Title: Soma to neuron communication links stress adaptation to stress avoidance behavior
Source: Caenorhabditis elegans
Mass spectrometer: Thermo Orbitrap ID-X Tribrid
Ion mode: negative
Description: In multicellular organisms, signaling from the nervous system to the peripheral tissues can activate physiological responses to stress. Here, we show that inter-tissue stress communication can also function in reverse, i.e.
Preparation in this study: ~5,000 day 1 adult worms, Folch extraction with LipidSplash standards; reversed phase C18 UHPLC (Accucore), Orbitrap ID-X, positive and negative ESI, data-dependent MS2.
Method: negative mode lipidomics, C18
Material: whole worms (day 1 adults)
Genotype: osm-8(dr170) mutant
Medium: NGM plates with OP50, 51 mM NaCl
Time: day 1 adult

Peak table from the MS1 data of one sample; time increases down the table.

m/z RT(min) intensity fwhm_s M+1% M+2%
537.2549 0.25 3.3e4 23 - -
539.2706 0.45 3.6e4 35 - -
381.1317 0.61 4.4e4 11 - -
425.1580 0.63 4.7e4 8 - -
316.0769 0.64 6.6e4 11 - -
263.9497 0.64 4.2e4 5 - -
392.1195 0.64 4.2e4 6 - -
395.1474 0.64 3.4e4 5 - -
341.2693 0.64 3.3e4 23 - -
460.1359 0.66 1.4e5 5 - -
278.9948 0.66 1.1e5 10 - -
331.0953 0.66 7.7e4 7 - -
341.0987 0.66 7.2e4 6 - -
349.1056 0.66 6.8e4 8 - -
409.1628 0.66 6.2e4 17 - -
363.1212 0.66 6.2e4 5 - -
315.1003 0.66 5.8e4 5 - -
282.0842 0.66 5.4e4 5 - -
367.1162 0.66 5.1e4 6 - -
376.1245 0.66 5.0e4 6 - -
365.1005 0.66 4.9e4 6 - -
260.1501 0.66 4.5e4 9 - -
360.1295 0.66 4.5e4 5 - -
251.0916 0.66 4.4e4 8 - -
393.1682 0.66 4.3e4 7 - -
309.1108 0.66 4.2e4 6 - -
309.0745 0.66 3.3e4 5 - -
337.1057 0.66 3.3e4 8 - -
467.2048 0.66 3.2e4 6 - -
355.0103 0.69 1.5e5 4 - -
275.0691 0.69 9.7e4 7 - -
293.0796 0.69 9.3e4 8 - -
333.1110 0.69 8.4e4 7 - -
277.0847 0.69 7.3e4 5 - -
351.1212 0.69 6.4e4 7 - -
320.0986 0.69 6.2e4 6 - -
300.1816 0.69 6.1e4 7 - -
307.0952 0.69 5.6e4 7 - -
335.1265 0.69 5.2e4 5 - -
295.0952 0.69 4.5e4 7 - -
323.0901 0.69 4.1e4 8 - -
321.1109 0.69 3.9e4 6 - -
291.0640 0.69 3.8e4 5 - -
543.2229 0.69 3.7e4 10 - -
298.9425 0.71 4.5e4 7 - -
277.1079 0.74 1.2e5 14 - -
385.0876 0.74 1.1e5 6 - -
356.1031 0.74 8.4e4 7 - -
265.1080 0.74 7.7e4 19 - -
296.0822 0.74 7.5e4 8 - -
311.1134 0.74 7.4e4 17 - -
309.1341 0.74 5.3e4 18 - -
291.1236 0.74 4.9e4 12 - -
367.1757 0.74 4.1e4 27 - -
301.1445 0.74 3.9e4 8 - -
451.2093 0.74 3.3e4 9 - -
414.2129 0.76 1.9e5 9 - -
307.0105 0.76 1.4e5 12 - -
267.1238 0.76 1.4e5 19 - -
261.1130 0.76 1.3e5 20 - -
256.1553 0.76 1.3e5 9 - -
295.1184 0.76 1.2e5 16 - -
281.1030 0.76 7.5e4 18 - -
275.1287 0.76 7.4e4 20 - -
355.1393 0.76 7.1e4 17 - -
381.0293 0.76 6.1e4 17 - -
293.1029 0.76 5.7e4 12 - -
267.0872 0.76 5.1e4 11 - -
275.0926 0.76 5.0e4 8 - -
381.0086 0.76 4.3e4 9 - -
259.1337 0.76 3.4e4 11 - -
346.1954 0.79 1.7e5 5 - -
485.1925 0.79 1.6e5 8 - -
583.3600 0.79 1.3e5 6 - -
314.2335 0.79 1.1e5 8 - -
282.1709 0.79 8.5e4 8 - -
284.1867 0.79 5.8e4 8 - -
254.1396 0.79 5.4e4 9 - -
270.1709 0.79 5.1e4 19 - -
358.1586 0.79 3.6e4 11 - -
377.2553 0.81 1.5e5 8 - -
255.1600 0.81 1.5e5 24 - -
425.2035 0.81 7.8e4 8 - -
316.2128 0.81 6.8e4 6 - -
306.0594 0.81 5.4e4 8 - -
263.1498 0.81 4.3e4 8 - -
284.1583 0.81 3.3e4 9 - -
302.9848 0.84 2.2e5 8 - -
256.1916 0.84 2.1e5 9 - -
341.1602 0.84 1.9e5 25 - -
269.1393 0.84 1.8e5 41 26 -
287.1499 0.84 1.6e5 33 - -
267.1600 0.84 1.4e5 20 - -
251.1287 0.84 1.3e5 19 - -
339.1446 0.84 1.2e5 16 - -
289.1655 0.84 1.1e5 12 - -
397.1403 0.84 9.9e4 6 - -
443.1456 0.84 5.7e4 6 - -
305.1969 0.84 5.6e4 23 - -
317.0369 0.84 5.3e4 8 - -
